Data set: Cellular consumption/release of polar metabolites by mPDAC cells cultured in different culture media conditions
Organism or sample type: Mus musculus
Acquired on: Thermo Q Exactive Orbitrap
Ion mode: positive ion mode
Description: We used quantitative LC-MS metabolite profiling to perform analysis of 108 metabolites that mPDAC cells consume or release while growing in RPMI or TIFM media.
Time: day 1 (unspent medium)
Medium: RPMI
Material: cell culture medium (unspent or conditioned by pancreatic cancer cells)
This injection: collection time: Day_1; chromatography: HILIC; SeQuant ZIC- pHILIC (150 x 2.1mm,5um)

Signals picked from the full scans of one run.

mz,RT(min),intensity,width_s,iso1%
249.062,6.93,1.9e5,21,-
134.031,6.93,1.5e5,18,-
409.187,6.93,1.4e5,13,-
118.065,6.93,1.3e5,19,-
205.904,6.93,9.2e4,7,-
680.480,6.93,8.9e4,14,-
106.049,6.93,8.6e4,13,-
259.191,6.93,8.3e4,35,-
152.945,6.93,8.2e4,8,-
341.439,6.93,5.7e4,8,-
216.135,6.95,2.7e5,20,-
170.060,6.95,2.5e5,17,-
150.085,6.95,2.1e5,19,-
246.124,6.95,1.6e5,13,-
206.095,6.95,1.4e5,18,-
440.386,6.95,1.3e5,25,-
662.497,6.95,1.3e5,12,-
198.088,6.95,1.2e5,17,-
143.073,6.95,1.2e5,14,-
245.150,6.95,1.1e5,43,-
261.090,6.95,8.9e4,6,-
162.113,6.95,8.7e4,16,-
225.124,6.95,8.5e4,26,-
443.230,6.95,8.4e4,7,-
85.221,6.95,8.1e4,16,-
116.005,6.95,7.4e4,10,-
190.051,6.95,7.1e4,22,-
135.037,6.95,6.6e4,12,-
81.562,6.95,6.5e4,12,-
74.252,6.95,6.2e4,11,-
354.338,6.95,6.2e4,22,-
159.092,6.97,6.1e5,19,-
424.120,6.97,1.7e5,6,-
416.186,6.97,1.0e5,14,-
392.288,6.97,8.1e4,17,-
117.058,6.97,7.7e4,10,-
360.179,6.97,7.2e4,20,-
384.588,6.97,6.7e4,10,-
506.435,6.97,6.4e4,12,-
206.114,6.99,2.2e5,24,-
247.181,6.99,1.6e5,17,-
188.062,6.99,1.2e5,8,-
172.153,6.99,6.2e4,40,-
199.108,7.01,2.3e5,26,-
147.077,7.01,1.4e5,22,-
220.134,7.01,1.0e5,32,-
553.964,7.01,8.6e4,8,-
264.160,7.01,6.7e4,17,-
188.445,7.01,6.2e4,5,-
100.112,7.03,2.3e5,25,-
159.577,7.03,1.4e5,16,-
416.216,7.03,7.8e4,41,-
160.076,7.03,7.2e4,7,-
424.364,7.03,6.6e4,34,-
132.098,7.05,1.2e5,12,-
150.033,7.05,1.0e5,11,-
522.873,7.05,8.3e4,40,-
174.149,7.05,7.9e4,36,-
326.197,7.05,6.4e4,32,-
171.942,7.05,5.6e4,6,-
169.098,7.05,5.0e4,38,-
452.395,7.05,4.7e4,35,-
138.055,7.07,2.4e5,11,-
113.108,7.07,2.1e5,20,-
136.062,7.07,5.6e4,8,-
419.316,7.07,5.3e4,34,-
232.191,7.07,5.1e4,13,-
256.175,7.07,4.7e4,11,-
168.077,7.09,3.8e5,50,-
212.129,7.09,9.9e4,29,-
104.067,7.09,9.4e4,17,-
247.167,7.09,5.9e4,35,-
211.170,7.09,4.8e4,22,-
213.113,7.09,4.5e4,12,-
526.432,7.11,7.0e4,14,-
350.327,7.11,6.2e4,35,-
330.203,7.11,5.6e4,8,-
192.139,7.11,5.6e4,24,-
155.155,7.13,1.8e5,18,-
186.161,7.13,6.1e4,36,-
132.109,7.13,5.0e4,12,-
171.077,7.15,5.1e5,23,10
424.146,7.15,8.8e4,5,-
258.182,7.15,4.9e4,8,-
176.094,7.17,4.9e5,22,-
205.084,7.17,4.0e5,16,-
152.094,7.17,6.7e4,20,-
323.161,7.17,5.9e4,25,-
125.108,7.17,5.5e4,19,-
215.176,7.17,4.5e4,12,-
244.119,7.19,4.5e5,14,14
159.583,7.19,1.1e5,8,-
161.066,7.19,1.0e5,29,-
194.103,7.19,9.8e4,13,-
134.064,7.19,8.8e4,14,-
264.110,7.19,8.4e4,12,-
152.032,7.19,7.1e4,20,-
212.113,7.19,6.2e4,17,-
170.082,7.19,5.2e4,31,-
227.139,7.19,4.8e4,19,-
281.170,7.19,4.4e4,31,-
216.124,7.21,4.6e5,14,13
244.093,7.21,2.3e5,13,-
234.134,7.21,1.7e5,11,-
131.054,7.21,1.6e5,22,-
141.066,7.21,1.1e5,25,-
70.034,7.21,8.5e4,13,-
230.125,7.21,6.3e4,13,-
214.181,7.21,5.8e4,23,-
190.083,7.21,5.7e4,12,-
235.081,7.21,5.4e4,12,-
171.105,7.21,5.3e4,24,-
177.124,7.21,5.1e4,22,-
112.051,7.21,5.0e4,14,-
159.642,7.21,4.8e4,10,-
302.122,7.23,2.2e5,14,-
166.054,7.23,1.7e5,34,-
102.128,7.23,1.5e5,16,-
212.105,7.23,1.2e5,32,-
554.000,7.23,6.9e4,5,-
198.076,7.23,6.0e4,11,-
90.055,7.23,5.8e4,42,-
335.130,7.23,5.6e4,8,-
253.124,7.23,5.6e4,10,-
405.200,7.23,5.3e4,32,-
252.145,7.23,5.2e4,12,-
259.093,7.23,5.2e4,10,-
219.077,7.23,5.2e4,20,-
389.133,7.23,4.5e4,8,-
280.156,7.25,1.9e5,13,-
264.167,7.25,1.7e5,14,-
174.097,7.25,9.8e4,54,-
267.110,7.25,9.6e4,10,-
170.129,7.25,9.3e4,27,-
174.014,7.25,5.9e4,16,-
229.155,7.25,4.9e4,17,-
578.868,7.25,4.7e4,26,-
262.144,7.27,1.1e5,19,-
183.161,7.27,1.0e5,56,-
129.076,7.29,3.5e5,16,-
229.123,7.29,2.3e5,12,-
349.140,7.29,1.7e5,14,-
191.093,7.29,9.2e4,14,-
267.167,7.29,7.6e4,12,-
165.090,7.29,7.3e4,8,-
142.087,7.29,6.3e4,34,-
294.207,7.29,5.1e4,22,-
753.782,7.29,4.8e4,10,-
296.157,7.31,4.6e5,11,-
166.094,7.31,6.9e4,16,-
116.072,7.33,1.5e5,13,-
75.100,7.33,5.2e4,14,-
146.083,7.35,1.6e5,11,-
268.151,7.35,1.3e5,11,-
167.101,7.35,1.2e5,10,-
269.071,7.35,1.1e5,14,-
167.013,7.35,7.9e4,25,-
200.103,7.35,6.5e4,26,-
253.130,7.35,5.1e4,14,-
196.111,7.37,6.7e5,10,-
189.087,7.37,4.6e5,10,-
218.093,7.37,3.1e5,10,-
211.069,7.37,2.1e5,10,-
236.150,7.37,8.2e4,11,-
165.103,7.37,6.7e4,8,-
208.040,7.37,4.5e4,13,-
209.114,7.39,1.4e5,10,-
104.075,7.39,1.1e5,25,-
223.149,7.39,9.5e4,11,-
179.126,7.39,6.1e4,26,-
234.918,7.39,4.7e4,17,-
128.954,7.41,3.6e5,52,-
138.095,7.41,1.7e5,11,-
179.056,7.41,1.4e5,13,-
167.113,7.41,1.2e5,13,-
326.124,7.41,1.2e5,8,-
144.066,7.41,7.2e4,23,-
175.108,7.41,5.8e4,18,-
260.137,7.41,4.6e4,7,-
168.097,7.41,4.5e4,10,-
360.324,7.41,4.4e4,12,-
161.074,7.43,2.3e5,8,-
152.102,7.43,2.2e5,10,-
121.040,7.43,1.1e5,7,-
180.077,7.43,1.0e5,7,-
134.091,7.43,8.1e4,10,-
132.066,7.43,6.5e4,31,-
228.098,7.43,5.6e4,23,-
237.087,7.43,5.1e4,18,-
600.850,7.43,5.0e4,16,-
179.049,7.43,4.9e4,18,-
144.928,7.43,4.8e4,25,-
261.122,7.45,3.6e5,41,-
140.048,7.45,1.1e5,7,-
168.946,7.45,5.5e4,25,-
158.118,7.45,4.5e4,13,-
302.148,7.47,9.6e4,35,-
220.082,7.47,4.4e4,13,-
184.072,7.49,5.2e5,13,-
148.097,7.49,3.9e5,122,-
